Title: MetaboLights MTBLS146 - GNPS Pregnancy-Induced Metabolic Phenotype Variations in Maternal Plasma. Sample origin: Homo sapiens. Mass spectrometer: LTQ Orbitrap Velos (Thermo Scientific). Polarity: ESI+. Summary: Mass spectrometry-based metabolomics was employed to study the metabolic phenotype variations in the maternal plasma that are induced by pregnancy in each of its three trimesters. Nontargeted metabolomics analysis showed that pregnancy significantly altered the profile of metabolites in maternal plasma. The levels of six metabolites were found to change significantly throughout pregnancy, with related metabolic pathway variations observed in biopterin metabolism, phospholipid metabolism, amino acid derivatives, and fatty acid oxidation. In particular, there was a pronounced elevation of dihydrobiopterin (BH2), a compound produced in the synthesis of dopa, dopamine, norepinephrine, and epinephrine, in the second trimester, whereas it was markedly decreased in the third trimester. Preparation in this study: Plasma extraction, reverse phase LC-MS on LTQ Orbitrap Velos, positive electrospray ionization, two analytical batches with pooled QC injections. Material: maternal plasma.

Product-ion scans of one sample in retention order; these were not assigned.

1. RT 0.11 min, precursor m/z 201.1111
Intense [> 50 %]: 183.0691, 129.0527. Moderate [10–50 %]: 169.0065, 111.0832. Faint [≤ 10 %]: 173.0179, 155.1308, 147.1021, 101.0685.

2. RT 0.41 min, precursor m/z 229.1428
Intense [> 50 %]: 211.1775. Moderate [10–50 %]: 193.1453, 147.0971, 129.1025. Faint [≤ 10 %]: 197.1697, 111.1296.

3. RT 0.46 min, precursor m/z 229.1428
Intense [> 50 %]: 211.1552. Moderate [10–50 %]: 193.1415, 147.0901, 129.1023. Faint [≤ 10 %]: 197.0907, 141.1136, 101.1389, 83.1191.

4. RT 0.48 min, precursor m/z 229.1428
Intense [> 50 %]: 211.1439. Moderate [10–50 %]: 193.1476, 147.1138, 129.1015. Faint [≤ 10 %]: 141.1465.

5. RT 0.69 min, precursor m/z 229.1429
Intense [> 50 %]: 211.1131. Moderate [10–50 %]: 147.0643, 129.1007. Faint [≤ 10 %]: 197.0248, 193.1302, 141.1390, 111.1349, 101.1025.

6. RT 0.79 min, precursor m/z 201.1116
Intense [> 50 %]: 183.1212, 129.1033. Moderate [10–50 %]: 169.0014, 111.1049. Faint [≤ 10 %]: 173.0725, 165.1524, 157.0915, 155.0301, 153.0901, 147.0863, 101.1350.

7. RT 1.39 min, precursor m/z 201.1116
Intense [> 50 %]: 183.0984, 129.0894. Moderate [10–50 %]: 168.9978, 111.0920. Faint [≤ 10 %]: 173.1624, 165.1318, 157.0353, 155.0907, 153.1084, 147.0914.

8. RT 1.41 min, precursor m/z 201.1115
Intense [> 50 %]: 183.0807, 129.0517. Moderate [10–50 %]: 168.9371, 111.0803. Faint [≤ 10 %]: 173.0387, 165.0864, 156.9793, 155.0541, 147.0946, 101.0783.

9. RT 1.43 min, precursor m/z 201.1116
Intense [> 50 %]: 183.0790, 129.0572. Moderate [10–50 %]: 168.9893, 111.0738. Faint [≤ 10 %]: 173.0416, 165.1022, 155.0558, 153.1335, 147.0572.

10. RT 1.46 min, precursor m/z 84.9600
Intense [> 50 %]: 57.0919. Moderate [10–50 %]: 67.1764, 55.1866. Faint [≤ 10 %]: 71.2547, 59.0078.

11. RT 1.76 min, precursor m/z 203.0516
Intense [> 50 %]: 142.9994. Moderate [10–50 %]: 185.0234, 82.9575. Faint [≤ 10 %]: 170.9750, 159.0370, 157.0735, 113.1074, 81.0100.

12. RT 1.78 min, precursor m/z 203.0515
Intense [> 50 %]: 143.0289. Moderate [10–50 %]: 185.0863. Faint [≤ 10 %]: 175.1072, 165.0958, 113.1403, 83.0107, 81.0087.

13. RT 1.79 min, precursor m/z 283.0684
Intense [> 50 %]: 239.0733. Moderate [10–50 %]: 246.9281, 224.9742, 219.1301, 217.0915, 214.8620, 152.9568. Faint [≤ 10 %]: 265.2912, 244.8991, 240.1866, 237.1632, 222.8828, 164.9653, 157.1304, 140.9525.

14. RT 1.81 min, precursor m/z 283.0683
Intense [> 50 %]: 239.1211. Moderate [10–50 %]: 217.0995, 214.9613, 153.0157. Faint [≤ 10 %]: 265.0695, 251.1279, 246.9311, 244.9800, 240.1136, 237.1023, 224.9448, 223.0214, 220.2671, 219.1491, 165.1006, 141.0294.

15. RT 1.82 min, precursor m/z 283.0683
Intense [> 50 %]: 239.0540. Moderate [10–50 %]: 219.1156, 217.0757, 152.9527. Faint [≤ 10 %]: 265.3169, 247.0226, 240.1280, 237.1601, 224.8449, 222.9940, 214.8567, 207.0881, 157.1572, 140.9955.

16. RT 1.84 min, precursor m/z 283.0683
Intense [> 50 %]: 239.0222. Moderate [10–50 %]: 240.1342, 219.1975, 217.1009, 214.8989, 152.9728. Faint [≤ 10 %]: 265.1467, 253.1309, 247.0199, 244.8305, 237.0914, 224.8943, 222.9385, 193.2270, 164.9972, 157.2057, 140.9563, 139.1225.

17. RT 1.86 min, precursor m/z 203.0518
Intense [> 50 %]: 143.0315. Moderate [10–50 %]: 185.1082, 113.1204. Faint [≤ 10 %]: 175.0663, 83.0326.

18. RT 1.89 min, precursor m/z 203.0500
Intense [> 50 %]: 185.0760, 143.1035. Moderate [10–50 %]: 83.0489. Faint [≤ 10 %]: 172.1277, 160.2033, 130.0290, 113.1426.

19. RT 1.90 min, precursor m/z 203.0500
Intense [> 50 %]: 158.0976, 142.9883, 116.1295. Moderate [10–50 %]: 185.0132, 133.1058. Faint [≤ 10 %]: 175.1533, 160.0310, 159.1809, 113.1349, 71.0986.

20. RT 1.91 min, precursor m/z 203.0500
Intense [> 50 %]: 172.1367, 158.1187, 116.0254. Moderate [10–50 %]: 185.1198, 143.0883, 133.1676, 115.0567. Faint [≤ 10 %]: 186.2404, 132.1562, 128.1180, 113.1178, 70.0962.

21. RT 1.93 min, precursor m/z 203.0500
Intense [> 50 %]: 172.0926. Moderate [10–50 %]: 158.1215, 143.0071, 133.1244, 116.0717, 115.1421. Faint [≤ 10 %]: 185.0787, 175.0943, 146.0699, 125.1285, 72.0986.

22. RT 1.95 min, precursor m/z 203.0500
Intense [> 50 %]: 172.1266, 158.1312. Moderate [10–50 %]: 186.1504, 185.1215, 143.0832, 116.0956, 115.1343. Faint [≤ 10 %]: 175.0912, 160.0146, 159.1193, 144.1796, 141.1755, 128.1130, 126.0871, 125.1242.

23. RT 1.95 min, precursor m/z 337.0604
Intense [> 50 %]: 279.1326, 247.0910, 217.0504, 204.0138, 203.0861. Moderate [10–50 %]: 293.1256, 291.1104, 233.0549, 221.0801, 175.0643. Faint [≤ 10 %]: 319.1311, 277.1210, 275.1402, 261.1352, 235.1075, 213.0707, 189.0629, 178.0285, 160.0629, 146.0006, 138.0741, 132.0265.

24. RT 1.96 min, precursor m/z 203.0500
Intense [> 50 %]: 172.0768, 158.1131, 116.0816. Moderate [10–50 %]: 186.1839, 185.1469, 172.8859, 143.1414, 133.0394, 125.1662. Faint [≤ 10 %]: 171.0857, 144.9510, 126.1338, 114.0702, 112.9249.

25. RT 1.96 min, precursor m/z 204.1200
Intense [> 50 %]: 145.0844, 85.0577. Moderate [10–50 %]: 60.0948. Faint [≤ 10 %]: 144.1222.

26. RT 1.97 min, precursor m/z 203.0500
Intense [> 50 %]: 172.1085, 158.0865, 143.1645, 116.0769. Moderate [10–50 %]: 186.1693, 185.1625, 133.1664, 125.1177. Faint [≤ 10 %]: 175.1499, 145.9883, 144.0446, 112.9900, 97.1285.

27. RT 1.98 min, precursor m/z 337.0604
Intense [> 50 %]: 279.1367, 247.1360, 217.0945, 204.0543, 203.1162. Moderate [10–50 %]: 293.1635, 291.1003, 233.1101, 221.0928, 175.0865. Faint [≤ 10 %]: 319.2337, 280.0807, 277.1086, 275.2003, 248.1682, 235.1613, 205.1316, 178.1332, 160.1093, 146.0572, 138.0842, 132.0505.

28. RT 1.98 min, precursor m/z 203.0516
Intense [> 50 %]: 172.1519, 158.1886, 143.0602. Moderate [10–50 %]: 185.1971, 133.1765, 116.0910, 115.1436. Faint [≤ 10 %]: 186.1058, 175.1965, 173.2260, 159.0676, 70.9580.

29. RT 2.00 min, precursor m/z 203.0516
Intense [> 50 %]: 185.1042, 172.1516, 158.1172, 143.1202, 116.0921. Moderate [10–50 %]: 126.0438, 115.1519, 113.0850. Faint [≤ 10 %]: 175.0211, 159.0078, 157.0723, 150.1417, 142.1175, 131.9190, 129.1636, 112.1075, 83.0278.

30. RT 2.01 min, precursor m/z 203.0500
Intense [> 50 %]: 172.1804, 142.9840. Moderate [10–50 %]: 185.1363, 167.1829, 160.1936, 158.1171, 116.1160, 88.0599. Faint [≤ 10 %]: 175.0782, 147.1118, 143.8187, 135.0255, 132.0008, 115.1157, 85.0299.

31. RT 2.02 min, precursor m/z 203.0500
Intense [> 50 %]: 172.1224, 143.1500, 116.1319. Moderate [10–50 %]: 186.0799, 185.0678, 167.0840, 158.2009. Faint [≤ 10 %]: 175.0570, 171.1316, 145.9616, 130.9714, 119.9316, 114.1434, 84.0024, 82.8734, 70.0010.

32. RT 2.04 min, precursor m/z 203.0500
Intense [> 50 %]: 185.2059, 172.1647, 143.0818. Moderate [10–50 %]: 175.1260, 158.1242, 133.1717, 126.1229, 113.1345. Faint [≤ 10 %]: 171.0283, 159.1509, 147.1271, 144.0183, 130.0963, 125.1483, 85.0006.

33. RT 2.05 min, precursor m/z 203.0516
Intense [> 50 %]: 185.0524, 143.0405. Moderate [10–50 %]: 133.1255, 126.0665, 116.1233, 115.1505. Faint [≤ 10 %]: 175.1460, 128.1593, 118.0804, 95.1081, 81.0589.

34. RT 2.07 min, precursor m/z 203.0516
Intense [> 50 %]: 158.1246, 143.1591. Moderate [10–50 %]: 188.1650, 185.1257, 175.1105, 172.1523, 130.0240, 116.1042, 115.1397, 83.0867. Faint [≤ 10 %]: 186.1985, 125.1634, 120.0615, 81.0375, 72.0415.

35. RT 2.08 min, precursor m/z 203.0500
Intense [> 50 %]: 185.1640, 143.0583. Moderate [10–50 %]: 116.1094, 88.0995. Faint [≤ 10 %]: 172.8783, 160.9490, 159.0261, 112.9839, 79.1105.

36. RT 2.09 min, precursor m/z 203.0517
Intense [> 50 %]: 185.1624, 158.1511, 143.0370, 116.1388. Moderate [10–50 %]: 130.0607. Faint [≤ 10 %]: 186.0335, 175.0112, 159.9452, 147.0267, 146.0381, 145.1066, 132.1404, 131.1049, 125.0902, 80.9605, 70.0857.

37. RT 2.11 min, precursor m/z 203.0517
Intense [> 50 %]: 172.1383, 143.1219, 116.1271. Moderate [10–50 %]: 186.0521, 185.1369, 158.0789, 133.1261. Faint [≤ 10 %]: 183.9943, 175.1039, 171.0807, 167.1609, 159.1231, 130.0140, 125.0964, 86.0079, 72.0428, 70.0713.

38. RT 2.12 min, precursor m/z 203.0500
Intense [> 50 %]: 185.0674, 172.1400, 143.1461, 116.1088. Moderate [10–50 %]: 175.1315, 159.1901, 158.1914, 113.1432, 100.1390. Faint [≤ 10 %]: 146.1846, 132.0056, 115.0757, 87.1074, 83.0257, 80.9336.

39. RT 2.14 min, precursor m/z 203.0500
Intense [> 50 %]: 158.0581, 143.0605. Moderate [10–50 %]: 185.0447, 172.1508, 160.1436, 133.1552, 130.0915, 113.0854. Faint [≤ 10 %]: 188.1921, 186.0517, 159.1390, 157.0520, 144.1503, 118.1286.

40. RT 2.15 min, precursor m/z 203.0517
Intense [> 50 %]: 185.1559, 172.1504, 158.0328, 143.0215. Moderate [10–50 %]: 186.2105, 161.1667, 132.9388, 100.1167, 88.1227. Faint [≤ 10 %]: 173.1677, 171.1815, 159.1558, 141.0500, 140.1225, 114.0967, 81.0122, 63.0694.

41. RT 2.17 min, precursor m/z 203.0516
Intense [> 50 %]: 185.1257, 172.1615, 158.1187, 143.0338, 133.0700, 116.1458. Moderate [10–50 %]: 126.1321, 115.1395. Faint [≤ 10 %]: 187.1335, 184.0706, 173.1567, 171.0295, 161.2079, 159.0268, 146.0269, 134.1108, 130.1062, 113.0553, 101.0662, 91.0698, 83.1148.

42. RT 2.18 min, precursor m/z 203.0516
Intense [> 50 %]: 172.1855, 158.1241, 143.0613. Moderate [10–50 %]: 185.0944, 133.1299, 100.1385. Faint [≤ 10 %]: 187.8750, 186.1303, 179.0266, 175.1391, 144.1918, 133.9806, 131.0704, 97.1042, 83.0637.

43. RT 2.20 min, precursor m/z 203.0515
Intense [> 50 %]: 185.1154, 172.1787, 158.1383, 116.0973. Moderate [10–50 %]: 175.0233, 145.9825, 143.0090, 133.0771, 125.1334. Faint [≤ 10 %]: 187.9535, 185.9695, 184.1606, 160.1339, 159.0518, 157.1017, 133.9017, 129.0461, 100.0776, 90.1138.

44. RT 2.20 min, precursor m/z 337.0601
Intense [> 50 %]: 279.1403, 247.1470, 217.1179, 204.0575, 203.0968. Moderate [10–50 %]: 293.1667, 291.1735, 233.1281, 221.0980, 175.1064. Faint [≤ 10 %]: 278.1143, 277.1656, 275.1940, 261.1288, 235.1581, 213.1311, 205.2242, 178.0616, 160.1006, 146.0507, 138.1263, 132.0384.

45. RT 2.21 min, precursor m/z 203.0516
Intense [> 50 %]: 172.0760, 143.1240. Moderate [10–50 %]: 188.0955, 186.0420, 185.1234, 159.1655, 133.1758. Faint [≤ 10 %]: 175.1345, 146.1672, 143.9430, 126.1280, 125.1137, 118.0966, 85.0813.

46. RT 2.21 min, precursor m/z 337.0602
Intense [> 50 %]: 279.1618, 247.1543, 217.1133, 204.0689, 203.1337. Moderate [10–50 %]: 293.1882, 291.1520, 233.1213, 221.1517, 175.1057. Faint [≤ 10 %]: 319.2053, 278.2040, 277.1490, 275.1791, 235.1284, 213.1093, 189.1502, 178.1002, 160.1863, 146.0818, 138.1274, 132.0650.

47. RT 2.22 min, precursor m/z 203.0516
Intense [> 50 %]: 185.1582, 172.1331, 158.2036, 143.1133, 116.0961. Moderate [10–50 %]: 175.1784, 159.1987. Faint [≤ 10 %]: 188.0427, 174.1567, 142.0327, 134.9981, 131.1315, 125.1526, 117.0079.

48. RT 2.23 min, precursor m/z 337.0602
Intense [> 50 %]: 279.1480, 247.1412, 217.1107, 204.0609, 203.1119. Moderate [10–50 %]: 293.1666, 233.0952, 221.1304, 175.1032. Faint [≤ 10 %]: 319.1209, 291.1532, 278.1621, 277.1281, 275.1535, 261.1936, 235.1552, 213.1335, 178.1587, 160.0927, 146.0581, 132.0890.

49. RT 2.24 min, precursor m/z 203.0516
Intense [> 50 %]: 185.2054, 158.1425, 143.1191, 133.1528. Moderate [10–50 %]: 175.1459, 160.0792, 126.1333, 125.1338, 102.1238. Faint [≤ 10 %]: 188.1615, 184.1486, 167.1931, 159.0965, 150.1745, 146.1152, 144.0590, 127.1501, 114.1471.

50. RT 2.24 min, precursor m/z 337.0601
Intense [> 50 %]: 279.1447, 247.1512, 217.1108, 204.0483, 203.1216. Moderate [10–50 %]: 293.1661, 233.0993, 221.1019, 175.0877. Faint [≤ 10 %]: 319.1386, 291.1094, 278.2758, 277.1176, 275.1312, 261.2007, 235.1389, 213.1044, 178.0787, 160.1061, 146.0605, 138.0858, 132.0659.

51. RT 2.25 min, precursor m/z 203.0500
Intense [> 50 %]: 185.0841, 172.2021, 158.1188, 143.0308, 133.1727, 116.0643. Moderate [10–50 %]: 175.1191, 158.8869, 125.1263, 115.1284. Faint [≤ 10 %]: 187.0187, 171.1252, 169.1935, 167.1751, 147.1294, 140.9818, 135.1186, 132.0701, 131.1482, 128.0008, 113.1229, 70.9962.

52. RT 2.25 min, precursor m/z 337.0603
Intense [> 50 %]: 279.1440, 247.1251, 217.1047, 204.0376, 203.1108. Moderate [10–50 %]: 293.1787, 291.1040, 233.1110, 221.1174, 175.0819. Faint [≤ 10 %]: 319.1906, 278.0889, 277.1442, 275.1604, 261.1700, 235.1665, 213.1014, 178.0470, 160.0867, 146.0457, 138.1110, 132.0769.

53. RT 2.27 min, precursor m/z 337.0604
Intense [> 50 %]: 279.1622, 247.1651, 217.1244, 204.0498, 203.1203. Moderate [10–50 %]: 293.1797, 291.1263, 233.1291, 221.1001, 175.1221. Faint [≤ 10 %]: 319.2737, 278.1646, 277.1368, 275.1366, 235.2133, 213.1096, 178.0485, 160.1035, 146.0865, 138.1319, 132.0749.

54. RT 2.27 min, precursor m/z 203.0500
Intense [> 50 %]: 172.1808, 158.1765, 143.0698, 116.1260. Moderate [10–50 %]: 186.2193, 185.1322, 183.1880, 175.1375, 160.1608, 159.1233, 133.1657, 131.1522, 127.9847, 70.1006. Faint [≤ 10 %]: 170.9108, 160.9247, 150.1297, 147.1714, 144.1102, 129.0908, 121.0826, 111.0826.

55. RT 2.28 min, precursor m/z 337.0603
Intense [> 50 %]: 279.1481, 247.0919, 217.0948, 204.0142, 203.0930. Moderate [10–50 %]: 293.1392, 291.1133, 233.0985, 221.1054, 175.0819. Faint [≤ 10 %]: 319.1324, 278.2431, 277.0963, 275.1401, 235.0906, 213.0694, 189.0928, 178.0575, 160.0589, 146.0605, 138.1043, 132.0340.

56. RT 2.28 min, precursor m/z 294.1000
Intense [> 50 %]: 161.0596, 160.0852. Moderate [10–50 %]: 248.1213, 132.0970. Faint [≤ 10 %]: 247.1672, 133.0894.

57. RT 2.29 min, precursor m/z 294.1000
Intense [> 50 %]: 161.1036, 160.1036. Moderate [10–50 %]: 248.1588, 132.1376. Faint [≤ 10 %]: 247.2058, 133.1130.

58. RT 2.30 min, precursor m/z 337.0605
Intense [> 50 %]: 279.1614, 247.1352, 217.1020, 204.0440, 203.1152. Moderate [10–50 %]: 293.1259, 291.1451, 233.1199, 221.0862, 175.0991. Faint [≤ 10 %]: 319.1790, 278.1671, 277.1630, 275.1646, 235.1192, 213.1823, 178.0871, 160.0830, 146.0946, 138.0955, 132.0623.

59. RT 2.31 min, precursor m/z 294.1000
Intense [> 50 %]: 161.0655, 160.1024. Moderate [10–50 %]: 132.1052. Faint [≤ 10 %]: 248.1715, 247.1540, 133.1049.

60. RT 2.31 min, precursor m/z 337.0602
Intense [> 50 %]: 279.1034, 247.0999, 217.0775, 204.0255, 203.0878. Moderate [10–50 %]: 293.1649, 291.1318, 233.0852, 221.0922, 175.0786. Faint [≤ 10 %]: 319.0845, 278.1501, 277.0749, 275.1232, 235.1100, 213.0804, 178.0258, 160.0439, 146.0598, 138.0716, 132.0582.
